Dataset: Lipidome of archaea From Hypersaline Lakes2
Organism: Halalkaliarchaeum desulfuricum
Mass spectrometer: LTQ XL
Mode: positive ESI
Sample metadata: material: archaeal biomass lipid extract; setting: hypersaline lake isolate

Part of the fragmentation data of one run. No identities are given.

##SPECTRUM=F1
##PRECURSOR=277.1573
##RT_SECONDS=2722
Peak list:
199.1220 <197>; 214.9211 <38>; 217.0972 <1000>; 259.2888 <154>

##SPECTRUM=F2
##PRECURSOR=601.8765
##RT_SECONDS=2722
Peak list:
235.1824 <73>; 251.7954 <49>; 295.8000 <38>; 313.1882 <27>; 341.9500 <43>; 363.7156 <25>; 385.8305 <37>; 406.4247 <243>
415.2619 <26>; 458.8562 <28>; 481.1228 <179>; 549.0913 <58>; 571.2193 <36>; 582.2141 <39>; 583.3568 <114>; 584.4946 <93>
585.5788 <65>; 590.9301 <142>; 591.8102 <222>; 592.8946 <1000>; 593.6716 <520>; 594.6802 <34>

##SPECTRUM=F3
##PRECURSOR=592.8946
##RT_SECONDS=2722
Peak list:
133.1768 <120>; 177.2268 <233>; 221.1141 <253>; 229.7582 <252>; 251.8425 <265>; 265.2893 <107>; 273.8604 <196>; 295.7718 <124>
313.3216 <106>; 319.6847 <119>; 341.9142 <222>; 357.3192 <98>; 363.8338 <161>; 385.7654 <214>; 407.7843 <158>; 450.2779 <86>
459.0760 <187>; 472.5426 <216>; 481.0253 <1000>; 548.9305 <192>; 571.1403 <159>; 582.2299 <161>

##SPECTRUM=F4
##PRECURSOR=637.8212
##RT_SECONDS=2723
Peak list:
177.2251 <37>; 229.7802 <64>; 251.8770 <71>; 265.2260 <38>; 273.8012 <91>; 295.8204 <66>; 333.9505 <35>; 341.2444 <43>
355.7476 <55>; 378.1284 <84>; 385.3528 <53>; 399.7320 <76>; 421.9170 <56>; 443.6991 <33>; 503.1228 <367>; 504.1550 <44>
585.3128 <77>; 607.2039 <84>; 608.4080 <33>; 620.1489 <39>; 628.9468 <1000>; 629.6642 <500>

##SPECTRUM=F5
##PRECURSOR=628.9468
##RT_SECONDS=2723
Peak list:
133.1422 <79>; 221.2518 <188>; 229.8092 <131>; 243.2251 <86>; 251.8201 <215>; 265.2090 <118>; 273.7013 <144>; 334.0686 <134>
341.3292 <135>; 353.1909 <72>; 355.7807 <152>; 377.8263 <269>; 385.3019 <151>; 494.4322 <244>; 502.8792 <1000>; 503.8006 <343>
552.6627 <68>; 584.9163 <148>; 585.6712 <74>; 605.3647 <71>; 606.9487 <135>; 607.8928 <173>

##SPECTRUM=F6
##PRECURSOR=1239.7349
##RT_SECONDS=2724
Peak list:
265.2737 <853>; 309.1845 <598>; 353.1663 <794>; 385.1710 <704>; 399.4602 <626>; 485.4163 <529>; 529.4417 <1000>; 573.4445 <948>
617.4481 <898>; 647.5872 <332>; 661.6273 <505>; 705.5234 <611>; 749.4697 <641>; 781.2473 <367>; 793.7591 <393>; 913.3088 <496>
987.5913 <900>; 1089.8408 <465>; 1107.7904 <345>; 1151.8480 <683>; 1195.3414 <342>; 1196.0156 <465>

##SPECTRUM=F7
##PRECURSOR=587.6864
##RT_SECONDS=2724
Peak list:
229.8937 <23>; 273.8937 <38>; 295.7195 <32>; 317.9182 <22>; 327.7445 <30>; 349.9163 <39>; 372.3691 <23>; 394.0248 <33>
481.0981 <171>; 482.0716 <26>; 535.1524 <36>; 541.2622 <24>; 551.6005 <24>; 557.6686 <26>; 568.5817 <31>; 569.6281 <45>
570.5874 <50>; 579.1575 <1000>; 580.1151 <126>

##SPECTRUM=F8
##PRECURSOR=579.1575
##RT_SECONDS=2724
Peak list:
133.1680 <126>; 177.1933 <105>; 221.2087 <208>; 251.8422 <233>; 265.2076 <74>; 273.7360 <105>; 285.1997 <114>; 295.8730 <86>
305.6950 <88>; 309.2711 <67>; 327.7844 <251>; 329.1695 <115>; 349.7399 <127>; 371.9018 <60>; 394.1033 <70>; 472.3010 <244>
473.0432 <46>; 481.0485 <1000>; 482.0081 <75>; 526.1234 <40>; 535.2269 <114>; 557.2114 <113>

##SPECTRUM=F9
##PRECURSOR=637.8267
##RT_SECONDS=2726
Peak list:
177.2083 <36>; 221.2081 <33>; 251.8560 <53>; 265.1038 <26>; 295.8813 <61>; 333.9766 <29>; 341.2491 <34>; 356.0791 <82>
378.0003 <75>; 385.2049 <45>; 400.0307 <70>; 421.8164 <43>; 494.5634 <30>; 502.8355 <200>; 503.5999 <136>; 576.0629 <26>
585.1797 <87>; 607.0527 <47>; 607.7736 <32>; 621.2551 <34>; 628.9854 <1000>; 629.7029 <317>

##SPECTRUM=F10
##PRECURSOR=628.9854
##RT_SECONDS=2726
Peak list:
133.1126 <63>; 207.8550 <52>; 221.1580 <131>; 229.7507 <242>; 243.2523 <67>; 251.8464 <214>; 265.2500 <76>; 295.8212 <62>
333.9237 <199>; 341.3839 <101>; 353.3913 <58>; 355.7613 <145>; 377.7748 <172>; 385.2509 <132>; 399.8028 <127>; 421.7797 <78>
502.9693 <1000>; 563.2173 <65>; 584.9981 <73>; 607.0131 <191>; 607.6209 <63>; 608.4850 <64>

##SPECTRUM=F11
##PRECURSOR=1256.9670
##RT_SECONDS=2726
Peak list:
265.1717 <37>; 309.1432 <42>; 353.3363 <48>; 385.2850 <67>; 397.3445 <42>; 441.4293 <36>; 485.4891 <42>; 529.3491 <46>
573.4539 <49>; 605.3725 <24>; 617.4921 <37>; 661.5386 <34>; 705.4066 <36>; 837.4064 <30>; 987.5955 <31>; 1151.6912 <36>
1195.7494 <33>; 1237.3979 <55>; 1238.0251 <65>; 1239.1138 <106>; 1239.8281 <1000>; 1240.9135 <602>

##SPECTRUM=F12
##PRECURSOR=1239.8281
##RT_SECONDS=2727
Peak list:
309.3509 <368>; 341.3831 <370>; 379.3548 <308>; 441.5001 <471>; 485.4462 <590>; 531.6113 <296>; 649.2415 <302>; 661.2546 <314>
664.8609 <326>; 705.4133 <413>; 711.8673 <313>; 749.4543 <1000>; 825.4705 <326>; 837.6667 <772>; 869.4461 <301>; 969.5168 <304>
975.9810 <312>; 1046.7313 <405>; 1133.6639 <553>; 1151.8202 <341>; 1195.7173 <415>; 1196.7454 <366>

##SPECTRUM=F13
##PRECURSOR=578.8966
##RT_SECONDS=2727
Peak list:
133.0967 <101>; 199.2221 <80>; 221.1790 <119>; 229.7659 <168>; 243.2532 <89>; 251.8587 <251>; 265.1903 <99>; 273.7209 <99>
285.0952 <121>; 295.8960 <103>; 305.8794 <123>; 317.7158 <81>; 327.8156 <370>; 329.0963 <111>; 349.7797 <324>; 371.8892 <105>
393.7778 <79>; 472.5085 <166>; 480.9883 <1000>; 534.9086 <142>; 535.6484 <74>; 556.9112 <134>

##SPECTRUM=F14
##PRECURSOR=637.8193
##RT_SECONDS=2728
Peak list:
177.1955 <45>; 221.1882 <58>; 251.9427 <61>; 265.2996 <26>; 295.7302 <61>; 341.3090 <41>; 355.9394 <91>; 378.0019 <81>
385.4031 <40>; 399.7389 <78>; 421.9503 <67>; 503.1546 <345>; 504.0189 <60>; 584.8975 <59>; 585.7346 <43>; 607.1809 <65>
608.4115 <45>; 620.2659 <52>; 621.2580 <31>; 628.3026 <248>; 629.0159 <1000>; 629.6603 <439>

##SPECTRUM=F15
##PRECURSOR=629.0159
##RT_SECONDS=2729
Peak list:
133.1591 <116>; 177.1389 <127>; 207.8009 <129>; 221.2264 <279>; 251.8053 <164>; 265.2824 <106>; 273.7060 <233>; 295.8118 <134>
309.2610 <71>; 333.7563 <149>; 341.3816 <108>; 355.9724 <368>; 377.8239 <162>; 385.3318 <149>; 399.7390 <176>; 494.3459 <149>
502.7857 <1000>; 503.4736 <387>; 584.9109 <223>; 585.5444 <98>; 607.0938 <281>; 608.4056 <95>

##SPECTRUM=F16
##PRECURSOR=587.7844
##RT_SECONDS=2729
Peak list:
177.1997 <22>; 295.8301 <27>; 306.0264 <22>; 317.6575 <21>; 327.9661 <45>; 329.2478 <26>; 349.7789 <33>; 372.0806 <44>
393.7083 <32>; 472.2813 <24>; 481.2347 <250>; 535.2029 <48>; 541.1656 <29>; 551.4354 <23>; 557.2536 <37>; 569.5410 <37>
570.4456 <34>; 578.9912 <1000>; 579.6918 <491>

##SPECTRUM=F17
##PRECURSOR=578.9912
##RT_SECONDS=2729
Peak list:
133.0879 <134>; 177.1637 <94>; 199.2336 <71>; 221.0811 <185>; 265.0663 <80>; 273.7404 <140>; 285.2900 <133>; 295.7365 <114>
305.9156 <178>; 327.7166 <292>; 329.3575 <147>; 349.7946 <226>; 371.8248 <116>; 394.0203 <80>; 458.9374 <68>; 472.4339 <187>
473.2093 <71>; 481.0078 <1000>; 482.0477 <75>; 534.8539 <89>; 535.5310 <105>; 557.1890 <256>

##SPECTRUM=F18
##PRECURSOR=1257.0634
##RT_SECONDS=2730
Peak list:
265.2011 <25>; 309.3044 <43>; 341.3773 <43>; 353.3539 <58>; 385.3887 <62>; 397.3155 <38>; 441.4200 <37>; 485.4076 <48>
529.4070 <47>; 573.3826 <45>; 617.2528 <47>; 661.3769 <42>; 705.4479 <39>; 749.5901 <23>; 793.5604 <29>; 837.6362 <24>
987.6855 <35>; 1151.8589 <28>; 1237.7924 <234>; 1238.9640 <122>; 1239.9268 <1000>; 1240.9619 <608>

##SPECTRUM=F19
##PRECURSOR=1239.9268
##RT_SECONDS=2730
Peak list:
309.1611 <707>; 353.2975 <909>; 385.3705 <601>; 397.4619 <318>; 485.3503 <1000>; 529.4318 <657>; 573.5444 <649>; 617.5484 <337>
619.8771 <303>; 661.3685 <598>; 705.3262 <638>; 793.5279 <693>; 837.5007 <504>; 900.1154 <361>; 987.6932 <468>; 1020.1113 <349>
1150.8066 <574>; 1151.8741 <507>; 1195.2153 <386>; 1196.0479 <545>; 1196.9323 <484>; 1220.0901 <417>

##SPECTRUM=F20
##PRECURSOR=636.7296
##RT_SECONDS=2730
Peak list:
133.1363 <79>; 177.1845 <112>; 221.2200 <106>; 251.8029 <189>; 265.2654 <81>; 295.7553 <128>; 317.7009 <83>; 333.9567 <66>
341.3585 <102>; 355.8275 <192>; 377.8829 <218>; 385.4209 <95>; 399.9122 <128>; 421.7608 <78>; 494.1703 <135>; 503.0685 <1000>
584.9098 <91>; 585.7133 <78>; 607.1622 <226>; 608.4283 <70>; 628.4028 <519>; 629.2239 <887>

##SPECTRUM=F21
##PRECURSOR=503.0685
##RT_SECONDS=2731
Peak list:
133.1716 <133>; 155.1320 <20>; 221.2411 <216>; 230.2445 <23>; 243.2757 <153>; 251.8537 <177>; 265.1672 <88>; 273.6980 <95>
294.8512 <30>; 295.7190 <87>; 309.3241 <36>; 318.0229 <61>; 353.2000 <43>; 419.0926 <24>; 436.8765 <30>; 450.4893 <103>
459.1673 <194>; 472.3711 <59>; 481.2080 <195>; 494.5655 <1000>

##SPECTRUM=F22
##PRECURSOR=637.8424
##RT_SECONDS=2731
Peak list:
177.1311 <33>; 221.2396 <41>; 251.7579 <60>; 273.8165 <52>; 295.6798 <40>; 317.8056 <40>; 355.9735 <74>; 377.6677 <53>
385.2860 <35>; 399.9558 <81>; 421.6542 <43>; 503.1200 <350>; 504.1101 <51>; 585.1373 <60>; 585.7404 <32>; 607.1813 <57>
608.3464 <29>; 619.7658 <30>; 620.6905 <42>; 628.2122 <321>; 629.2087 <1000>; 630.1553 <111>

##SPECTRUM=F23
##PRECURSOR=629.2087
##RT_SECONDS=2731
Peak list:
133.0659 <85>; 177.1421 <133>; 207.7578 <49>; 221.2395 <137>; 243.2914 <101>; 251.7408 <259>; 273.7256 <102>; 295.7834 <120>
333.6749 <59>; 341.3658 <66>; 355.9642 <151>; 377.8193 <77>; 385.2992 <127>; 399.7615 <71>; 494.5010 <124>; 502.9939 <1000>
504.1713 <52>; 584.9324 <136>; 585.6802 <50>; 605.6398 <68>; 606.8652 <93>; 608.0047 <115>

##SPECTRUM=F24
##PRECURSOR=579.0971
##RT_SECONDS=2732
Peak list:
133.1450 <104>; 221.1852 <224>; 243.1256 <79>; 251.8051 <299>; 265.2681 <90>; 273.7194 <145>; 285.2901 <167>; 305.9800 <124>
309.1446 <54>; 327.8636 <252>; 329.2556 <110>; 349.7400 <193>; 353.2219 <69>; 371.7560 <67>; 393.8961 <83>; 472.3396 <199>
481.0869 <1000>; 481.9843 <155>; 525.8882 <58>; 535.1427 <111>; 549.3671 <60>; 557.1099 <225>

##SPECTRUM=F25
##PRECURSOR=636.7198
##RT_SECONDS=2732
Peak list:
177.1460 <132>; 221.1944 <123>; 229.8078 <149>; 251.7657 <208>; 265.1724 <78>; 273.8742 <186>; 317.7468 <80>; 341.3047 <93>
356.0244 <194>; 377.8341 <168>; 385.3799 <104>; 399.9510 <211>; 421.9186 <118>; 494.2408 <80>; 503.0523 <941>; 585.2286 <185>
606.8766 <135>; 607.6246 <69>; 608.6700 <66>; 620.7092 <131>; 628.0738 <533>; 629.1069 <1000>

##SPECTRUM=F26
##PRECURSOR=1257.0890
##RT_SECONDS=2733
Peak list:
309.1995 <52>; 340.9674 <37>; 353.1237 <32>; 385.3833 <39>; 397.3651 <66>; 441.4185 <50>; 485.3593 <59>; 529.3322 <43>
573.5066 <64>; 617.4630 <64>; 661.4885 <31>; 705.5234 <51>; 749.5237 <37>; 793.4985 <35>; 837.4600 <39>; 987.6797 <54>
1151.8066 <28>; 1195.8687 <34>; 1237.7767 <443>; 1238.9143 <226>; 1239.8354 <1000>; 1240.8362 <474>

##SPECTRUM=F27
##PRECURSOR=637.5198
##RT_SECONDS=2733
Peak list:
177.1936 <40>; 221.1961 <43>; 229.8338 <56>; 273.8531 <76>; 317.8488 <43>; 341.3289 <40>; 355.9619 <103>; 378.0843 <77>
385.4189 <44>; 399.9485 <93>; 421.9962 <39>; 494.1981 <57>; 503.1379 <420>; 503.9597 <41>; 584.5109 <39>; 585.3372 <91>
606.8985 <56>; 607.8002 <43>; 620.7343 <75>; 628.2272 <596>; 629.1592 <1000>; 630.0823 <67>

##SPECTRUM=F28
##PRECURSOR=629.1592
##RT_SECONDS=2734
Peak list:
177.2166 <161>; 199.2466 <88>; 221.2762 <247>; 243.2384 <115>; 251.8154 <269>; 265.1363 <94>; 309.2613 <88>; 326.1572 <62>
339.1797 <112>; 341.2809 <79>; 353.1688 <60>; 356.4046 <88>; 377.7668 <203>; 385.4184 <63>; 399.0677 <95>; 421.7680 <150>
480.9612 <66>; 494.4656 <170>; 502.8631 <1000>; 503.5076 <327>; 585.1608 <168>; 607.1366 <140>

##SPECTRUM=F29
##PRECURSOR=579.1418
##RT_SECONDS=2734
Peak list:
133.1638 <98>; 199.2099 <83>; 221.2747 <255>; 229.7339 <243>; 265.2721 <98>; 273.8321 <239>; 285.3352 <143>; 305.9224 <249>
309.3506 <98>; 327.6972 <305>; 329.3544 <134>; 349.9338 <221>; 371.7249 <222>; 393.8022 <74>; 459.1540 <101>; 472.2528 <252>
472.9305 <91>; 480.8488 <1000>; 481.4794 <545>; 535.2538 <332>; 556.9092 <187>; 557.6198 <121>

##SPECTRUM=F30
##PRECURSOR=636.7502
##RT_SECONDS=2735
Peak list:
133.0753 <73>; 177.1228 <88>; 221.1847 <87>; 229.8386 <128>; 273.9180 <164>; 317.8931 <76>; 341.2578 <77>; 356.0545 <149>
377.7756 <127>; 378.4323 <76>; 385.4155 <79>; 399.9098 <138>; 421.8877 <101>; 494.2851 <76>; 503.1395 <1000>; 504.0682 <93>
584.8806 <133>; 606.8274 <81>; 607.5848 <82>; 620.7433 <104>; 628.1716 <776>; 629.1598 <940>

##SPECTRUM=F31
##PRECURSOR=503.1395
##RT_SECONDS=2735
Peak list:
175.1286 <36>; 177.1594 <133>; 207.7713 <124>; 229.7358 <156>; 243.1317 <85>; 265.1406 <44>; 274.0409 <110>; 274.7585 <37>
287.2542 <34>; 295.8026 <119>; 309.1366 <41>; 327.1381 <38>; 339.7297 <43>; 353.3024 <80>; 388.2729 <30>; 441.6833 <71>
450.3037 <90>; 458.9565 <170>; 480.7774 <34>; 481.5500 <68>; 494.5432 <1000>; 495.5636 <108>

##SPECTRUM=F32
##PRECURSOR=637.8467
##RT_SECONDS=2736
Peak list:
177.1371 <32>; 221.1792 <35>; 251.7615 <52>; 265.1881 <33>; 295.7196 <58>; 309.2231 <34>; 341.3525 <32>; 355.9359 <82>
377.9903 <57>; 400.0083 <60>; 443.9905 <32>; 503.1439 <354>; 504.0815 <42>; 584.1594 <30>; 585.2459 <84>; 606.8717 <40>
607.7293 <37>; 619.6807 <37>; 620.6697 <42>; 628.1608 <668>; 629.1709 <1000>; 630.1501 <80>

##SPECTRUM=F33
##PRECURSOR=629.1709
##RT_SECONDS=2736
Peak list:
133.1392 <115>; 177.1643 <177>; 207.8457 <191>; 221.2664 <213>; 265.2524 <205>; 317.7721 <86>; 334.0847 <85>; 354.9230 <164>
355.7721 <163>; 376.9432 <134>; 377.7602 <88>; 383.4694 <106>; 398.9520 <86>; 399.7784 <73>; 481.1335 <85>; 494.4436 <242>
502.8219 <1000>; 584.0887 <129>; 585.0011 <78>; 605.7355 <127>; 606.4553 <76>; 608.4393 <97>

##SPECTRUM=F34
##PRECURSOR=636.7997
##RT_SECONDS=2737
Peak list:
177.2206 <94>; 221.2033 <84>; 251.8732 <138>; 265.1971 <79>; 273.7726 <98>; 295.6871 <93>; 355.9556 <116>; 377.9368 <128>
385.1428 <89>; 399.9952 <101>; 421.6788 <69>; 494.1572 <86>; 502.8758 <560>; 503.5597 <370>; 584.2209 <71>; 585.2369 <129>
606.2264 <70>; 607.0843 <88>; 619.6833 <70>; 620.7488 <85>; 628.2477 <1000>; 629.1663 <672>

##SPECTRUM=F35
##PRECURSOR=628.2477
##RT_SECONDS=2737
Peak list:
133.1402 <55>; 177.0553 <117>; 221.0933 <181>; 229.7998 <173>; 265.2565 <88>; 309.2930 <80>; 339.3942 <65>; 353.3864 <44>
355.1772 <95>; 356.0649 <44>; 376.8871 <94>; 377.6834 <49>; 385.0246 <37>; 398.9059 <73>; 399.8547 <41>; 422.2746 <48>
494.4340 <222>; 503.1339 <1000>; 584.1095 <67>; 585.3301 <57>; 605.9080 <85>; 606.7806 <98>

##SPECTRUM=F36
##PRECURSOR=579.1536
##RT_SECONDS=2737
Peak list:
133.1726 <100>; 177.1335 <170>; 207.7559 <96>; 221.2030 <133>; 243.2315 <76>; 251.7496 <157>; 265.2159 <114>; 295.7772 <131>
305.7550 <123>; 309.1762 <58>; 327.8075 <377>; 329.2779 <114>; 349.7417 <250>; 353.2236 <58>; 371.8504 <134>; 437.1869 <58>
472.3341 <181>; 472.9342 <81>; 481.0899 <1000>; 534.9047 <207>; 535.6636 <66>; 557.1026 <190>

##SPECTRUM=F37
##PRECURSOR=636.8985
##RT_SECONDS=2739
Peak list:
229.7858 <50>; 265.2851 <38>; 273.8678 <86>; 295.6748 <78>; 317.6786 <48>; 355.7315 <68>; 376.9866 <40>; 377.9297 <56>
385.3512 <44>; 399.6574 <75>; 422.0159 <45>; 503.0848 <529>; 504.0609 <63>; 584.3588 <56>; 585.1247 <87>; 606.1760 <48>
607.2051 <59>; 608.3703 <37>; 619.6336 <49>; 620.3984 <36>; 628.2075 <1000>; 629.1547 <396>

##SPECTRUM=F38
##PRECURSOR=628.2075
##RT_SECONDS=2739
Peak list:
207.7594 <62>; 221.2294 <124>; 229.7899 <125>; 251.7156 <209>; 265.1515 <74>; 273.8915 <153>; 295.7358 <104>; 333.6818 <56>
353.3118 <79>; 355.0582 <124>; 376.7549 <109>; 377.6703 <60>; 398.9420 <89>; 420.8209 <58>; 458.9995 <55>; 480.9671 <58>
494.4584 <174>; 503.0738 <1000>; 584.1848 <186>; 605.9429 <90>; 606.9267 <56>; 608.4127 <59>

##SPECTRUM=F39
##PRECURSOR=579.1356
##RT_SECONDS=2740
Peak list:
133.0956 <90>; 221.2040 <170>; 243.2297 <116>; 265.2464 <87>; 273.9785 <157>; 285.2566 <99>; 295.7377 <44>; 305.9177 <204>
317.8226 <55>; 327.8520 <241>; 329.3677 <78>; 349.7613 <272>; 350.3633 <48>; 371.7455 <124>; 391.3118 <47>; 393.8773 <56>
415.9483 <36>; 472.5218 <242>; 481.0372 <1000>; 481.8420 <69>; 535.0386 <131>; 557.0587 <121>

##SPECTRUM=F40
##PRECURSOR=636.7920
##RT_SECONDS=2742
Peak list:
177.1731 <53>; 221.1679 <52>; 229.8282 <65>; 251.7694 <71>; 273.8420 <86>; 295.7177 <72>; 376.9961 <68>; 378.0099 <62>
384.0252 <33>; 398.7210 <42>; 421.9736 <32>; 471.8275 <33>; 494.3726 <68>; 502.8780 <348>; 503.6031 <141>; 584.8104 <58>
606.1390 <55>; 607.2308 <47>; 620.1627 <42>; 628.2468 <1000>; 629.0496 <169>; 629.7082 <79>

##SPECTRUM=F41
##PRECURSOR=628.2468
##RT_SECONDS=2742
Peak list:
133.0551 <134>; 177.2064 <77>; 199.2007 <72>; 221.2707 <185>; 251.7566 <205>; 265.1546 <80>; 273.7664 <89>; 295.1933 <47>
317.7574 <76>; 339.1574 <73>; 354.6693 <108>; 377.0572 <198>; 383.2896 <76>; 397.3884 <48>; 398.6524 <103>; 420.7135 <50>
459.0741 <56>; 494.4146 <189>; 503.0048 <1000>; 504.0804 <109>; 584.2559 <192>; 608.6719 <69>

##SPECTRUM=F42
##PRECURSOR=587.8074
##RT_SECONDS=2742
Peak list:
133.1253 <24>; 251.9063 <32>; 285.2192 <24>; 295.8151 <41>; 317.9179 <26>; 327.8979 <48>; 329.1886 <35>; 349.9937 <59>
371.7779 <48>; 394.2139 <35>; 415.8385 <29>; 472.5743 <24>; 481.1366 <228>; 482.0233 <41>; 534.9458 <30>; 535.6143 <28>
541.1463 <27>; 569.6221 <37>; 570.4146 <29>; 571.1679 <31>; 579.0050 <1000>; 579.6779 <524>

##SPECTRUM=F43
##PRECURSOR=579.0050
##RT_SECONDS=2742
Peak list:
199.1511 <110>; 221.1411 <165>; 221.7750 <33>; 265.1914 <133>; 285.3512 <122>; 295.6859 <120>; 305.9036 <174>; 309.1010 <35>
327.8608 <316>; 329.3154 <136>; 349.6767 <161>; 353.2052 <55>; 371.9684 <127>; 393.6606 <88>; 397.2417 <48>; 428.3101 <64>
481.0433 <1000>; 482.0473 <42>; 526.0137 <54>; 534.8972 <169>; 535.5004 <49>; 557.1867 <178>

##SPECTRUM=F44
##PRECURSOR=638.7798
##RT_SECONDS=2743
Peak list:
221.2628 <22>; 295.8069 <31>; 340.0069 <23>; 376.8992 <21>; 502.8419 <78>; 585.2656 <23>; 619.3979 <22>; 628.2532 <1000>
629.0983 <414>; 629.7134 <175>

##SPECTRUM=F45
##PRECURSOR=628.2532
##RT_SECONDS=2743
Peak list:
221.1967 <204>; 229.7376 <156>; 243.2629 <58>; 251.7527 <133>; 265.0283 <58>; 309.3215 <46>; 317.7283 <59>; 339.2950 <47>
355.1027 <110>; 355.9709 <72>; 376.9887 <87>; 385.3578 <76>; 398.7403 <95>; 442.7393 <46>; 458.9601 <55>; 494.3295 <183>
503.0367 <1000>; 504.1036 <96>; 584.0240 <103>; 584.8878 <83>; 606.1144 <120>; 608.5264 <52>

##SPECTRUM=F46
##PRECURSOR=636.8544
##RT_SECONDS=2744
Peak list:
221.2581 <43>; 229.7566 <55>; 251.9149 <57>; 265.1728 <34>; 273.7113 <56>; 295.7917 <66>; 339.2518 <44>; 354.9283 <42>
377.0201 <38>; 398.8671 <58>; 399.8623 <40>; 420.8806 <35>; 494.1781 <44>; 503.0833 <441>; 504.0652 <54>; 584.2267 <54>
606.0917 <73>; 607.2463 <36>; 619.5703 <45>; 620.5399 <43>; 628.1932 <1000>; 629.1600 <217>

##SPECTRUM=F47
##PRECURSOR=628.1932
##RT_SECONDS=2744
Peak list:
133.1370 <66>; 177.1419 <129>; 221.2262 <154>; 265.2535 <76>; 273.8154 <159>; 317.6919 <64>; 339.4184 <69>; 353.3695 <50>
355.0014 <148>; 376.8013 <100>; 377.7522 <52>; 398.9379 <72>; 420.9140 <62>; 459.0817 <79>; 480.8784 <70>; 494.6042 <236>
503.0573 <1000>; 504.0370 <64>; 562.0848 <44>; 584.2192 <202>; 606.2056 <163>; 606.9592 <48>

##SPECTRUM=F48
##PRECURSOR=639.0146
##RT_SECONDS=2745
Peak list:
221.2259 <23>; 503.1327 <118>; 504.1535 <27>; 584.2637 <21>; 628.2450 <1000>; 629.2020 <388>; 630.2419 <73>

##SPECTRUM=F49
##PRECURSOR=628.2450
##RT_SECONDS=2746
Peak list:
177.2141 <96>; 199.1903 <68>; 221.2675 <152>; 243.2014 <48>; 265.1339 <63>; 273.8835 <187>; 295.7791 <122>; 339.3188 <44>
353.2301 <44>; 355.1930 <126>; 356.0594 <49>; 376.8750 <102>; 383.2477 <92>; 398.7937 <78>; 459.0440 <60>; 494.5020 <138>
503.0485 <1000>; 503.9890 <109>; 584.2752 <98>; 606.1805 <120>; 607.2164 <49>; 608.5295 <44>

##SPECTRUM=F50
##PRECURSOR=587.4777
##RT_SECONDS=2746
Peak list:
133.1790 <38>; 221.2001 <27>; 273.8110 <61>; 295.8234 <44>; 327.9456 <74>; 329.2099 <39>; 349.6895 <51>; 371.9437 <67>
393.6923 <53>; 394.3219 <24>; 415.8803 <27>; 481.0997 <306>; 481.9089 <39>; 525.8428 <32>; 535.0101 <46>; 535.7043 <25>
540.9714 <36>; 557.2249 <80>; 569.6541 <53>; 570.6306 <54>; 578.9316 <1000>; 579.6253 <525>

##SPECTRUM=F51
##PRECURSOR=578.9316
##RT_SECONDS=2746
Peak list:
133.1386 <127>; 177.1523 <122>; 207.7585 <81>; 221.1951 <139>; 251.8181 <201>; 265.2147 <78>; 273.7926 <217>; 285.2508 <103>
305.8818 <176>; 318.0675 <56>; 327.8101 <315>; 329.1774 <81>; 349.9293 <281>; 353.4220 <54>; 371.7326 <91>; 415.7833 <49>
472.4666 <122>; 480.9914 <1000>; 534.9857 <117>; 535.6769 <103>; 556.8386 <82>; 557.7076 <63>

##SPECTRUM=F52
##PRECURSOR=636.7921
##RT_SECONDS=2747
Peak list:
177.1933 <73>; 229.7791 <55>; 251.8478 <80>; 265.2580 <51>; 295.7394 <72>; 355.6809 <59>; 377.0143 <106>; 383.6865 <56>
398.9585 <65>; 420.7764 <36>; 421.7440 <50>; 442.7804 <40>; 494.4866 <49>; 503.0811 <579>; 504.1166 <77>; 584.3082 <78>
606.1722 <80>; 608.5394 <38>; 619.2693 <54>; 628.0029 <1000>; 628.7039 <558>; 629.7194 <51>

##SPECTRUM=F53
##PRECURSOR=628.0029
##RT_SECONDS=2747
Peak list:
177.1064 <72>; 221.1915 <145>; 229.8465 <107>; 265.1595 <51>; 273.7431 <163>; 296.2731 <47>; 339.2783 <84>; 353.3546 <40>
354.9810 <81>; 355.9970 <41>; 377.0446 <124>; 383.3367 <96>; 398.6871 <124>; 421.0746 <71>; 480.8704 <58>; 494.2115 <140>
503.0330 <1000>; 504.1522 <42>; 506.4238 <58>; 563.2093 <36>; 584.2761 <234>; 606.0828 <110>

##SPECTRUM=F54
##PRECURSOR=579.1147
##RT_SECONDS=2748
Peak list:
133.1196 <128>; 177.1687 <113>; 221.2337 <177>; 229.7398 <182>; 243.2240 <73>; 251.7972 <177>; 265.2631 <65>; 273.7434 <212>
285.3354 <65>; 295.7097 <113>; 305.7455 <116>; 327.7863 <213>; 329.3577 <124>; 339.7581 <54>; 349.9489 <294>; 371.7646 <102>
472.5250 <222>; 481.0519 <1000>; 481.9827 <70>; 513.0380 <58>; 535.1784 <182>; 557.0914 <170>

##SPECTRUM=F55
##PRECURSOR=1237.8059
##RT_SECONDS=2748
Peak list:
307.7196 <352>; 309.2896 <739>; 337.3083 <548>; 339.3760 <400>; 397.2393 <804>; 441.2821 <1000>; 485.2616 <469>; 529.3461 <602>
573.4575 <707>; 661.4684 <801>; 691.5104 <366>; 753.3880 <398>; 793.5263 <519>; 837.3569 <586>; 925.2808 <490>; 930.9614 <357>
955.7578 <506>; 987.7090 <901>; 1131.5126 <625>; 1149.6981 <790>; 1193.8311 <457>; 1194.7590 <368>

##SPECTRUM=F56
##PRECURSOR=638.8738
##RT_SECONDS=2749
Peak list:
503.1025 <112>; 628.2939 <1000>; 629.0547 <176>; 629.7014 <119>

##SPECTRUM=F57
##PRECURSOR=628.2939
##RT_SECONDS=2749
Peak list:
133.1261 <68>; 177.1472 <107>; 199.2385 <71>; 207.7897 <60>; 243.2234 <75>; 251.8688 <177>; 265.2098 <90>; 295.7424 <103>
309.2120 <56>; 355.0505 <145>; 376.7548 <54>; 383.4599 <73>; 398.8727 <111>; 480.9968 <51>; 494.4900 <164>; 503.0745 <1000>
504.1091 <126>; 584.1646 <170>; 585.2539 <52>; 605.9467 <105>; 606.6823 <96>; 608.5299 <53>

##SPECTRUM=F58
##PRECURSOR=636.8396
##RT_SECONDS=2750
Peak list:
177.2147 <38>; 221.2741 <56>; 229.7802 <75>; 265.2614 <36>; 273.8293 <97>; 295.8202 <73>; 317.8026 <47>; 354.7941 <54>
355.8284 <43>; 377.0259 <89>; 398.6941 <47>; 421.0399 <39>; 494.5742 <42>; 503.0581 <442>; 504.1825 <67>; 574.9688 <45>
583.9727 <47>; 606.0956 <47>; 607.3122 <43>; 619.8870 <55>; 627.9898 <1000>; 628.7029 <562>

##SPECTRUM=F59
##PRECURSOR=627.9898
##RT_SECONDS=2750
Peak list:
133.1681 <62>; 177.2123 <103>; 199.2361 <116>; 221.2276 <134>; 251.8213 <163>; 265.2451 <99>; 273.7730 <92>; 339.1744 <76>
353.3214 <53>; 355.7554 <61>; 377.0271 <64>; 383.3361 <51>; 398.7403 <94>; 399.4183 <50>; 421.0324 <53>; 494.5388 <107>
503.0705 <1000>; 504.1369 <60>; 584.1451 <145>; 606.1494 <102>; 607.0468 <54>; 608.5652 <74>

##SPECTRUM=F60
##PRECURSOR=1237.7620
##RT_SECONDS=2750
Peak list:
265.2910 <367>; 309.3326 <312>; 353.2582 <422>; 383.3546 <1000>; 441.2859 <413>; 529.4562 <449>; 573.6130 <484>; 617.4891 <302>
661.5296 <825>; 705.3802 <361>; 749.3108 <345>; 754.7043 <331>; 797.8218 <398>; 899.7352 <259>; 913.7923 <323>; 969.5427 <277>
987.8013 <523>; 1105.8718 <225>; 1149.6926 <273>; 1176.5906 <297>; 1193.7754 <676>; 1194.6371 <299>

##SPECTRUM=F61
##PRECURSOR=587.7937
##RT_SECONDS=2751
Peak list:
221.2386 <33>; 251.9289 <39>; 273.7715 <46>; 285.2854 <27>; 295.8410 <59>; 328.0252 <37>; 329.3663 <32>; 349.6659 <38>
350.4317 <30>; 371.9688 <47>; 481.0218 <212>; 482.0064 <58>; 535.1317 <62>; 541.2072 <50>; 557.3383 <36>; 568.5352 <31>
569.3338 <63>; 570.3375 <77>; 571.2388 <29>; 578.9121 <1000>; 579.6147 <630>; 580.6189 <30>

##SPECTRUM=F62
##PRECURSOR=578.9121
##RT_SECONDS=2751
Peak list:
221.2738 <282>; 251.7818 <136>; 282.2715 <59>; 285.2933 <118>; 295.8636 <80>; 305.7169 <132>; 309.1533 <73>; 327.8591 <296>
329.2529 <110>; 349.8509 <245>; 353.1593 <66>; 371.7556 <89>; 391.4707 <65>; 415.9704 <46>; 472.3648 <129>; 473.1487 <64>
481.0775 <1000>; 513.4005 <44>; 534.9068 <97>; 535.6982 <100>; 557.1161 <127>; 570.3787 <47>

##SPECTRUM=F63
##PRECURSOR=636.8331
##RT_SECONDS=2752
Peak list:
177.1270 <52>; 221.2221 <42>; 229.8384 <56>; 265.1779 <34>; 273.8020 <84>; 317.8400 <38>; 339.3907 <70>; 355.0053 <56>
376.9467 <72>; 383.3416 <52>; 398.7881 <67>; 421.0909 <37>; 503.1109 <474>; 504.0584 <68>; 508.7699 <30>; 574.9807 <32>
584.0181 <60>; 584.8926 <54>; 606.1967 <74>; 619.4059 <44>; 627.9806 <1000>; 628.7759 <564>
